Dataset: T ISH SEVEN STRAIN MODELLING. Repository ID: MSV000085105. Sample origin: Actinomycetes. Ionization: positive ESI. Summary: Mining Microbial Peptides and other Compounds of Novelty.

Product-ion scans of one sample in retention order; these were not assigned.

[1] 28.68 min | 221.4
221.4 -- 1000; 202.1 -- 147; 202.0 -- 572; 196.7 -- 102; 196.6 -- 330; 196.5 -- 109;
183.5 -- 32; 178.9 -- 25; 178.0 -- 22; 161.7 -- 27; 148.1 -- 24; 117.4 -- 27;
114.9 -- 26; 111.2 -- 27; 89.1 -- 26; 87.4 -- 67; 83.0 -- 53; 79.1 -- 24;
73.6 -- 172

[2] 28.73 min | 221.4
221.4 -- 1000; 202.0 -- 559; 196.7 -- 98; 196.6 -- 305; 196.5 -- 96; 183.5 -- 38;
159.9 -- 23; 125.0 -- 24; 87.4 -- 56; 83.0 -- 47; 81.0 -- 19; 73.6 -- 155;
57.9 -- 25; 53.2 -- 29

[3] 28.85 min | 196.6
196.7 -- 292; 196.6 -- 225; 196.6 -- 90; 196.6 -- 1000; 196.5 -- 265; 196.5 -- 303;
196.5 -- 106; 183.5 -- 102; 183.1 -- 86; 182.8 -- 78; 157.6 -- 77; 150.9 -- 72;
132.3 -- 78; 108.1 -- 62; 87.4 -- 195; 83.0 -- 174; 73.6 -- 389; 73.6 -- 166;
69.0 -- 76; 68.8 -- 78; 55.7 -- 79; 55.3 -- 467

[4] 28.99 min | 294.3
294.3 -- 485; 221.4 -- 1000; 221.3 -- 33; 202.1 -- 159; 202.0 -- 577; 196.7 -- 106;
196.6 -- 326; 196.5 -- 110; 183.5 -- 38; 183.2 -- 25; 133.1 -- 36; 87.4 -- 71;
85.9 -- 28; 83.0 -- 60; 73.6 -- 163

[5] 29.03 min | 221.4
221.4 -- 1000; 211.1 -- 27; 202.1 -- 171; 202.0 -- 556; 201.9 -- 145; 196.7 -- 95;
196.6 -- 45; 196.6 -- 30; 196.6 -- 317; 196.5 -- 74; 196.5 -- 95; 182.8 -- 23;
167.8 -- 23; 139.8 -- 23; 138.0 -- 27; 105.5 -- 26; 89.4 -- 31; 87.4 -- 26;
87.4 -- 75; 87.4 -- 28; 83.0 -- 54; 81.1 -- 24; 73.6 -- 113; 73.6 -- 90;
73.6 -- 24; 64.6 -- 25; 61.9 -- 23

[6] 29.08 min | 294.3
294.4 -- 26; 294.4 -- 76; 294.3 -- 489; 273.2 -- 26; 254.8 -- 26; 249.0 -- 22;
234.9 -- 28; 223.9 -- 22; 221.4 -- 1000; 202.1 -- 153; 202.0 -- 546; 201.9 -- 140;
196.7 -- 36; 196.7 -- 97; 196.6 -- 38; 196.6 -- 326; 196.6 -- 35; 196.5 -- 70;
196.5 -- 105; 167.8 -- 27; 140.5 -- 29; 87.4 -- 30; 87.4 -- 71; 87.4 -- 31;
83.0 -- 64; 82.2 -- 28; 73.6 -- 160

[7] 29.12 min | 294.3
294.3 -- 450; 249.7 -- 26; 221.4 -- 30; 221.4 -- 1000; 202.1 -- 143; 202.0 -- 569;
201.9 -- 144; 196.7 -- 106; 196.6 -- 54; 196.6 -- 339; 196.5 -- 63; 196.5 -- 116;
183.5 -- 35; 183.4 -- 37; 153.7 -- 26; 141.1 -- 20; 87.4 -- 26; 87.4 -- 72;
87.4 -- 36; 83.0 -- 59; 78.2 -- 27; 73.6 -- 123

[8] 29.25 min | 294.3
294.3 -- 456; 221.3 -- 1000; 214.1 -- 24; 202.0 -- 572; 196.7 -- 119; 196.6 -- 327;
196.5 -- 88; 196.4 -- 30; 163.8 -- 26; 89.5 -- 25; 87.4 -- 69; 86.4 -- 26;
83.0 -- 54; 73.6 -- 145; 72.3 -- 27

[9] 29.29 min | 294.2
294.3 -- 112; 294.3 -- 441; 294.2 -- 70; 233.0 -- 23; 221.4 -- 1000; 202.1 -- 44;
202.1 -- 149; 202.0 -- 554; 201.9 -- 163; 196.7 -- 107; 196.6 -- 55; 196.6 -- 314;
196.5 -- 82; 196.5 -- 106; 196.5 -- 34; 195.3 -- 26; 183.5 -- 37; 183.4 -- 27;
160.4 -- 29; 135.9 -- 25; 100.4 -- 28; 96.9 -- 24; 89.9 -- 28; 87.4 -- 40;
87.4 -- 69; 83.0 -- 58; 73.6 -- 122; 73.6 -- 41

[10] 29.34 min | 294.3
294.3 -- 39; 294.3 -- 450; 258.2 -- 25; 249.8 -- 25; 245.3 -- 25; 221.4 -- 1000;
221.3 -- 68; 202.1 -- 164; 202.0 -- 570; 201.9 -- 150; 196.7 -- 34; 196.7 -- 110;
196.6 -- 46; 196.6 -- 327; 196.5 -- 80; 196.5 -- 102; 185.0 -- 25; 172.2 -- 28;
153.6 -- 26; 140.1 -- 32; 97.4 -- 25; 87.4 -- 72; 87.4 -- 31; 83.0 -- 58;
80.1 -- 25; 75.9 -- 27; 73.6 -- 24; 73.6 -- 25

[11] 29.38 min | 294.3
294.2 -- 455; 294.2 -- 37; 221.4 -- 1000; 220.0 -- 28; 202.0 -- 585; 196.7 -- 90;
196.6 -- 320; 196.5 -- 86; 183.5 -- 39; 182.8 -- 24; 160.4 -- 26; 89.9 -- 25;
87.4 -- 61; 83.0 -- 63; 74.1 -- 25; 73.6 -- 131; 73.6 -- 35

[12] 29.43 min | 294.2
294.2 -- 463; 221.9 -- 26; 221.4 -- 1000; 202.1 -- 171; 202.0 -- 529; 196.7 -- 104;
196.6 -- 322; 196.5 -- 100; 161.4 -- 26; 150.0 -- 25; 134.8 -- 27; 128.0 -- 24;
113.9 -- 21; 97.9 -- 29; 87.4 -- 78; 83.0 -- 50; 80.9 -- 28; 73.6 -- 146

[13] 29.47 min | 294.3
294.3 -- 39; 294.3 -- 491; 294.3 -- 51; 287.0 -- 28; 221.3 -- 1000; 202.1 -- 25;
202.1 -- 172; 202.0 -- 567; 201.9 -- 164; 196.7 -- 38; 196.7 -- 115; 196.6 -- 71;
196.6 -- 320; 196.5 -- 84; 196.5 -- 86; 192.1 -- 27; 182.8 -- 33; 180.3 -- 26;
163.4 -- 25; 158.9 -- 24; 105.2 -- 25; 87.4 -- 30; 87.4 -- 79; 87.4 -- 37;
83.0 -- 44; 77.1 -- 26; 76.3 -- 27; 73.6 -- 160

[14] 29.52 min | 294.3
294.3 -- 435; 243.2 -- 26; 221.4 -- 1000; 202.0 -- 572; 196.7 -- 99; 196.6 -- 328;
196.5 -- 114; 188.2 -- 25; 183.5 -- 27; 109.8 -- 26; 103.2 -- 25; 87.4 -- 62;
83.0 -- 53; 75.0 -- 25; 73.6 -- 136

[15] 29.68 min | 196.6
196.7 -- 110; 196.7 -- 265; 196.6 -- 198; 196.6 -- 101; 196.6 -- 1000; 196.5 -- 293;
196.5 -- 336; 196.5 -- 88; 167.4 -- 88; 159.1 -- 69; 131.1 -- 64; 130.1 -- 76;
105.6 -- 90; 96.0 -- 73; 87.4 -- 186; 87.4 -- 93; 86.0 -- 106; 83.0 -- 204;
74.1 -- 88; 73.6 -- 189; 73.6 -- 425; 55.3 -- 559

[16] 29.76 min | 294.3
294.3 -- 487; 262.2 -- 27; 221.4 -- 1000; 202.0 -- 589; 196.7 -- 113; 196.6 -- 330;
196.5 -- 81; 183.5 -- 35; 161.1 -- 21; 89.9 -- 30; 87.4 -- 70; 87.4 -- 32;
83.0 -- 55; 73.6 -- 165

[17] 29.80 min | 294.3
294.3 -- 467; 265.3 -- 23; 245.7 -- 23; 221.4 -- 1000; 202.3 -- 30; 202.0 -- 562;
196.7 -- 95; 196.6 -- 324; 196.5 -- 88; 183.6 -- 30; 99.7 -- 24; 89.9 -- 36;
87.4 -- 59; 83.0 -- 49; 73.6 -- 139

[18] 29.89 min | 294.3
294.3 -- 484; 294.3 -- 104; 221.4 -- 36; 221.3 -- 1000; 206.9 -- 29; 202.1 -- 135;
202.0 -- 592; 201.9 -- 142; 196.7 -- 27; 196.7 -- 84; 196.6 -- 64; 196.6 -- 326;
196.6 -- 33; 196.5 -- 95; 196.5 -- 92; 196.5 -- 27; 183.5 -- 47; 177.9 -- 25;
169.9 -- 25; 142.2 -- 33; 140.1 -- 26; 134.9 -- 24; 92.0 -- 24; 87.4 -- 43;
87.4 -- 75; 83.0 -- 55; 73.6 -- 135; 73.6 -- 59

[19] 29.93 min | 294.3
294.3 -- 420; 241.4 -- 26; 221.3 -- 1000; 202.0 -- 567; 196.7 -- 109; 196.6 -- 303;
195.8 -- 25; 183.5 -- 27; 91.1 -- 23; 89.8 -- 31; 87.4 -- 66; 86.0 -- 25;
83.0 -- 60; 73.6 -- 139

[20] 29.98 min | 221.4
221.4 -- 1000; 202.0 -- 546; 196.7 -- 113; 196.6 -- 311; 196.5 -- 102; 189.2 -- 21;
183.5 -- 45; 141.1 -- 24; 87.4 -- 65; 83.0 -- 58; 73.6 -- 116; 73.1 -- 21;
66.9 -- 23; 63.1 -- 22; 54.9 -- 22

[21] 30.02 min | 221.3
221.3 -- 1000; 216.1 -- 32; 202.0 -- 561; 196.8 -- 32; 196.7 -- 100; 196.6 -- 317;
196.5 -- 93; 191.0 -- 20; 183.3 -- 25; 158.2 -- 25; 87.4 -- 77; 83.0 -- 52;
73.6 -- 165; 68.0 -- 25; 57.0 -- 23; 51.9 -- 19

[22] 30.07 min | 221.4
221.4 -- 1000; 217.1 -- 23; 202.1 -- 149; 202.0 -- 559; 201.9 -- 152; 197.7 -- 25;
196.7 -- 121; 196.6 -- 55; 196.6 -- 323; 196.5 -- 90; 196.5 -- 101; 183.5 -- 34;
183.4 -- 39; 168.2 -- 24; 101.1 -- 23; 91.1 -- 23; 87.4 -- 46; 87.4 -- 70;
87.4 -- 28; 84.4 -- 23; 83.0 -- 58; 77.0 -- 23; 75.0 -- 25; 74.9 -- 22;
73.6 -- 160; 61.3 -- 26; 58.0 -- 24; 52.9 -- 26

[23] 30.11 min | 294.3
294.3 -- 470; 285.8 -- 22; 261.7 -- 32; 253.2 -- 26; 221.3 -- 1000; 202.0 -- 583;
199.4 -- 32; 196.7 -- 93; 196.6 -- 321; 196.5 -- 98; 183.5 -- 28; 182.8 -- 28;
108.1 -- 23; 87.4 -- 66; 83.0 -- 65; 73.6 -- 148

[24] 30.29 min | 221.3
221.3 -- 1000; 202.0 -- 569; 196.7 -- 112; 196.6 -- 316; 196.5 -- 105; 183.5 -- 30;
109.1 -- 20; 92.1 -- 24; 87.4 -- 67; 83.0 -- 62; 73.6 -- 139; 56.8 -- 30;
54.0 -- 22

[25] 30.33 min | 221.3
221.3 -- 1000; 202.1 -- 27; 202.0 -- 576; 196.7 -- 97; 196.6 -- 326; 196.5 -- 104;
191.1 -- 27; 183.4 -- 30; 129.2 -- 30; 87.4 -- 82; 83.0 -- 63; 73.6 -- 152;
70.1 -- 24; 66.0 -- 27; 50.0 -- 24

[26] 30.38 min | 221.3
221.3 -- 1000; 202.0 -- 578; 197.2 -- 24; 196.7 -- 79; 196.6 -- 325; 196.5 -- 102;
148.8 -- 30; 89.9 -- 24; 87.4 -- 70; 83.0 -- 75; 79.1 -- 21; 73.6 -- 143;
59.0 -- 22

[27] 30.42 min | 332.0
332.0 -- 191; 312.0 -- 33; 294.3 -- 462; 285.4 -- 29; 252.2 -- 26; 221.3 -- 1000;
207.0 -- 25; 202.0 -- 564; 196.7 -- 100; 196.6 -- 319; 196.5 -- 89; 183.5 -- 39;
170.9 -- 23; 87.4 -- 66; 83.0 -- 58

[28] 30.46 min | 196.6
196.8 -- 92; 196.7 -- 99; 196.7 -- 304; 196.7 -- 190; 196.6 -- 159; 196.6 -- 1000;
196.6 -- 297; 196.5 -- 322; 194.0 -- 84; 186.2 -- 71; 183.3 -- 90; 173.8 -- 71;
172.1 -- 70; 123.0 -- 71; 88.8 -- 81; 87.4 -- 172; 87.4 -- 80; 85.9 -- 77;
83.0 -- 170; 74.6 -- 89; 73.6 -- 132; 73.6 -- 506; 73.6 -- 154; 71.9 -- 63;
64.1 -- 83; 63.0 -- 94; 56.0 -- 75; 55.3 -- 516

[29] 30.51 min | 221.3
221.3 -- 1000; 202.0 -- 576; 197.0 -- 30; 196.7 -- 98; 196.7 -- 44; 196.6 -- 320;
196.5 -- 107; 196.5 -- 31; 147.7 -- 32; 138.0 -- 25; 128.9 -- 26; 113.0 -- 20;
87.4 -- 49; 83.0 -- 56; 79.0 -- 22; 73.6 -- 114

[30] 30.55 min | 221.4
221.4 -- 31; 221.3 -- 1000; 221.3 -- 28; 212.2 -- 29; 202.1 -- 150; 202.0 -- 557;
201.9 -- 156; 199.9 -- 25; 196.7 -- 92; 196.6 -- 69; 196.6 -- 331; 196.6 -- 28;
196.6 -- 90; 196.5 -- 89; 196.5 -- 30; 183.5 -- 39; 183.1 -- 25; 118.2 -- 26;
89.9 -- 24; 87.4 -- 39; 87.4 -- 76; 87.4 -- 27; 83.0 -- 56; 73.6 -- 172;
73.0 -- 33; 70.1 -- 25; 54.0 -- 28; 53.9 -- 28

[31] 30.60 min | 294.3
294.3 -- 389; 250.8 -- 27; 233.7 -- 26; 221.4 -- 1000; 202.1 -- 145; 202.0 -- 576;
201.9 -- 151; 196.7 -- 30; 196.7 -- 90; 196.7 -- 61; 196.6 -- 32; 196.6 -- 325;
196.6 -- 74; 196.5 -- 117; 183.5 -- 30; 183.4 -- 29; 141.6 -- 31; 115.1 -- 22;
91.9 -- 26; 89.9 -- 25; 87.4 -- 69; 87.4 -- 49; 83.0 -- 57; 73.6 -- 117;
73.6 -- 102

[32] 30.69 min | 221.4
221.4 -- 1000; 202.0 -- 555; 196.7 -- 102; 196.6 -- 333; 196.6 -- 83; 183.5 -- 33;
177.0 -- 24; 153.8 -- 26; 148.1 -- 25; 87.4 -- 68; 83.0 -- 69; 73.6 -- 138

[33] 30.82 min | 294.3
294.3 -- 448; 278.7 -- 23; 272.7 -- 20; 221.4 -- 1000; 202.0 -- 564; 196.7 -- 32;
196.7 -- 108; 196.6 -- 323; 196.5 -- 104; 183.5 -- 38; 162.1 -- 21; 160.5 -- 27;
89.9 -- 29; 87.4 -- 66; 83.0 -- 63; 73.6 -- 130; 72.9 -- 25

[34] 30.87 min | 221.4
221.3 -- 1000; 202.1 -- 156; 202.0 -- 26; 202.0 -- 31; 202.0 -- 563; 202.0 -- 37;
201.9 -- 165; 196.7 -- 37; 196.7 -- 95; 196.7 -- 55; 196.6 -- 337; 196.6 -- 74;
196.5 -- 101; 183.9 -- 24; 140.5 -- 32; 140.0 -- 26; 89.9 -- 30; 87.4 -- 33;
87.4 -- 49; 87.4 -- 51; 85.0 -- 22; 83.0 -- 60; 81.9 -- 28; 77.3 -- 29;
73.6 -- 173; 73.6 -- 41; 73.6 -- 28; 66.8 -- 30

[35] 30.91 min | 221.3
221.3 -- 1000; 202.1 -- 146; 202.0 -- 32; 202.0 -- 568; 202.0 -- 37; 201.9 -- 141;
196.7 -- 101; 196.6 -- 44; 196.6 -- 331; 196.5 -- 75; 196.5 -- 94; 183.3 -- 27;
181.9 -- 30; 167.2 -- 24; 146.0 -- 23; 111.1 -- 23; 92.0 -- 20; 87.4 -- 31;
87.4 -- 83; 87.4 -- 27; 83.0 -- 57; 80.7 -- 28; 73.6 -- 39; 73.6 -- 137;
60.6 -- 36; 58.8 -- 26; 50.9 -- 31

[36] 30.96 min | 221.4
221.4 -- 1000; 221.0 -- 27; 202.0 -- 572; 196.7 -- 116; 196.6 -- 327; 196.5 -- 110;
126.9 -- 22; 110.9 -- 29; 87.4 -- 71; 87.4 -- 35; 83.0 -- 67; 75.0 -- 23;
73.6 -- 102; 57.0 -- 21

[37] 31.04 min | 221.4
221.4 -- 73; 221.3 -- 1000; 221.3 -- 80; 202.1 -- 166; 202.0 -- 554; 201.9 -- 157;
198.9 -- 26; 196.7 -- 38; 196.7 -- 88; 196.7 -- 32; 196.6 -- 331; 196.6 -- 41;
196.6 -- 96; 196.5 -- 83; 183.5 -- 32; 151.9 -- 25; 148.0 -- 30; 147.7 -- 30;
136.1 -- 24; 110.0 -- 22; 101.9 -- 28; 100.9 -- 23; 87.4 -- 31; 87.4 -- 65;
83.0 -- 44; 73.6 -- 41; 73.6 -- 144; 68.9 -- 24

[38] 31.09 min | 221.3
221.3 -- 1000; 209.2 -- 27; 202.1 -- 167; 202.0 -- 576; 201.9 -- 151; 196.7 -- 87;
196.6 -- 306; 196.5 -- 97; 183.5 -- 36; 173.8 -- 27; 154.0 -- 22; 127.1 -- 20;
99.0 -- 25; 97.0 -- 23; 87.4 -- 62; 83.0 -- 58; 73.6 -- 131; 54.0 -- 23

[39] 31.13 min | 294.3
294.3 -- 397; 221.3 -- 1000; 202.1 -- 136; 202.0 -- 576; 201.9 -- 149; 198.0 -- 24;
196.7 -- 121; 196.7 -- 59; 196.6 -- 34; 196.6 -- 313; 196.6 -- 82; 196.5 -- 110;
183.5 -- 37; 181.3 -- 25; 163.4 -- 27; 151.0 -- 30; 99.2 -- 25; 92.1 -- 21;
87.4 -- 29; 87.4 -- 60; 83.0 -- 66; 81.0 -- 33; 76.3 -- 29; 74.2 -- 25;
73.6 -- 111

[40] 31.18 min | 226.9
222.8 -- 31; 221.3 -- 1000; 217.7 -- 32; 202.1 -- 162; 202.0 -- 558; 201.9 -- 161;
199.9 -- 23; 196.7 -- 36; 196.7 -- 88; 196.6 -- 49; 196.6 -- 319; 196.6 -- 38;
196.6 -- 60; 196.5 -- 96; 194.8 -- 27; 183.5 -- 28; 180.7 -- 27; 166.1 -- 30;
159.0 -- 214; 100.9 -- 22; 91.0 -- 800; 87.4 -- 68; 87.4 -- 31; 85.8 -- 26;
83.0 -- 64; 73.6 -- 66; 73.6 -- 141

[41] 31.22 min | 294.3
294.3 -- 108; 294.3 -- 446; 221.5 -- 27; 221.3 -- 1000; 221.3 -- 36; 219.7 -- 27;
203.0 -- 21; 202.2 -- 43; 202.1 -- 138; 202.0 -- 571; 201.9 -- 153; 196.7 -- 97;
196.7 -- 48; 196.6 -- 337; 196.6 -- 30; 196.6 -- 93; 196.5 -- 98; 184.0 -- 25;
182.8 -- 30; 118.6 -- 27; 99.0 -- 25; 91.1 -- 22; 87.4 -- 36; 87.4 -- 26;
87.4 -- 72; 83.0 -- 47; 82.7 -- 24; 73.6 -- 126

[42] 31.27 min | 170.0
140.2 -- 29; 136.9 -- 35; 129.0 -- 1000; 128.0 -- 48; 112.0 -- 546; 93.9 -- 29;
92.2 -- 32; 90.6 -- 31; 87.4 -- 41; 87.4 -- 77; 87.4 -- 40; 83.0 -- 52;
79.3 -- 25; 73.6 -- 51; 73.6 -- 163; 71.0 -- 200; 64.2 -- 29; 60.1 -- 34;
59.5 -- 26; 58.2 -- 28; 55.3 -- 200; 51.5 -- 24

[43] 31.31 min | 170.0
154.8 -- 43; 133.7 -- 36; 129.4 -- 41; 128.9 -- 1000; 115.9 -- 33; 112.0 -- 496;
87.4 -- 65; 87.4 -- 113; 87.4 -- 45; 83.0 -- 66; 74.8 -- 34; 73.6 -- 214;
73.6 -- 97; 71.0 -- 175; 63.7 -- 31; 61.0 -- 35; 55.8 -- 29; 55.3 -- 247

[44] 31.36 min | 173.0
172.9 -- 33; 131.9 -- 1000; 119.2 -- 34; 117.5 -- 37; 116.4 -- 39; 103.3 -- 38;
96.0 -- 33; 92.1 -- 37; 88.5 -- 37; 87.4 -- 91; 87.4 -- 67; 85.5 -- 36;
83.0 -- 71; 77.4 -- 29; 73.6 -- 214; 73.6 -- 36; 64.5 -- 39; 55.4 -- 31;
55.3 -- 242; 54.5 -- 30; 52.7 -- 31

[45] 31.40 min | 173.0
147.3 -- 26; 146.1 -- 26; 131.9 -- 1000; 111.0 -- 27; 101.2 -- 23; 95.0 -- 26;
90.6 -- 27; 89.0 -- 24; 87.4 -- 28; 87.4 -- 57; 87.4 -- 37; 86.9 -- 24;
83.0 -- 61; 76.7 -- 23; 74.5 -- 22; 73.6 -- 134; 68.4 -- 22; 66.1 -- 21;
60.1 -- 21; 59.4 -- 23; 59.0 -- 20; 59.0 -- 21; 58.7 -- 25; 55.3 -- 171

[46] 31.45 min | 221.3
221.3 -- 1000; 209.0 -- 25; 202.1 -- 151; 202.0 -- 559; 196.7 -- 104; 196.6 -- 328;
196.5 -- 103; 183.5 -- 31; 140.5 -- 33; 87.4 -- 63; 86.9 -- 23; 83.0 -- 61;
73.6 -- 139; 50.9 -- 24

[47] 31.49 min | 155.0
114.0 -- 1000; 87.4 -- 50; 83.0 -- 45; 73.6 -- 33; 73.6 -- 106; 73.6 -- 28;
72.9 -- 74; 55.3 -- 107

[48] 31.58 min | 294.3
294.3 -- 453; 243.3 -- 23; 221.4 -- 29; 221.4 -- 56; 221.3 -- 1000; 221.3 -- 78;
202.1 -- 156; 202.0 -- 583; 201.9 -- 153; 201.8 -- 25; 196.9 -- 27; 196.7 -- 102;
196.7 -- 59; 196.6 -- 302; 196.6 -- 67; 196.5 -- 97; 196.5 -- 38; 190.0 -- 25;
151.7 -- 28; 127.7 -- 28; 89.9 -- 30; 89.8 -- 27; 89.1 -- 26; 87.4 -- 69;
83.0 -- 48; 82.3 -- 26; 73.6 -- 148

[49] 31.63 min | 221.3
221.3 -- 1000; 202.2 -- 27; 202.1 -- 158; 202.0 -- 574; 201.9 -- 146; 196.7 -- 116;
196.7 -- 52; 196.6 -- 306; 196.6 -- 85; 196.5 -- 110; 183.9 -- 23; 183.5 -- 30;
183.5 -- 28; 162.1 -- 24; 140.5 -- 25; 103.4 -- 28; 99.0 -- 25; 93.0 -- 21;
87.4 -- 84; 87.4 -- 40; 84.3 -- 27; 83.0 -- 50; 73.6 -- 29; 73.6 -- 92;
73.6 -- 82

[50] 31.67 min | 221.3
221.4 -- 35; 221.3 -- 1000; 221.3 -- 30; 202.2 -- 25; 202.1 -- 148; 202.0 -- 563;
201.9 -- 149; 196.7 -- 107; 196.7 -- 55; 196.6 -- 339; 196.6 -- 84; 196.5 -- 85;
183.5 -- 35; 183.5 -- 35; 167.2 -- 25; 158.1 -- 23; 127.9 -- 26; 117.9 -- 23;
87.4 -- 29; 87.4 -- 69; 87.4 -- 30; 83.0 -- 58; 80.1 -- 25; 73.6 -- 176;
63.7 -- 33; 53.2 -- 26

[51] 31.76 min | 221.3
221.3 -- 1000; 202.1 -- 163; 202.0 -- 564; 196.7 -- 97; 196.6 -- 318; 196.5 -- 99;
182.8 -- 24; 179.3 -- 26; 91.9 -- 29; 90.7 -- 27; 87.4 -- 74; 84.9 -- 22;
83.0 -- 64; 73.6 -- 181; 71.1 -- 25; 56.1 -- 24
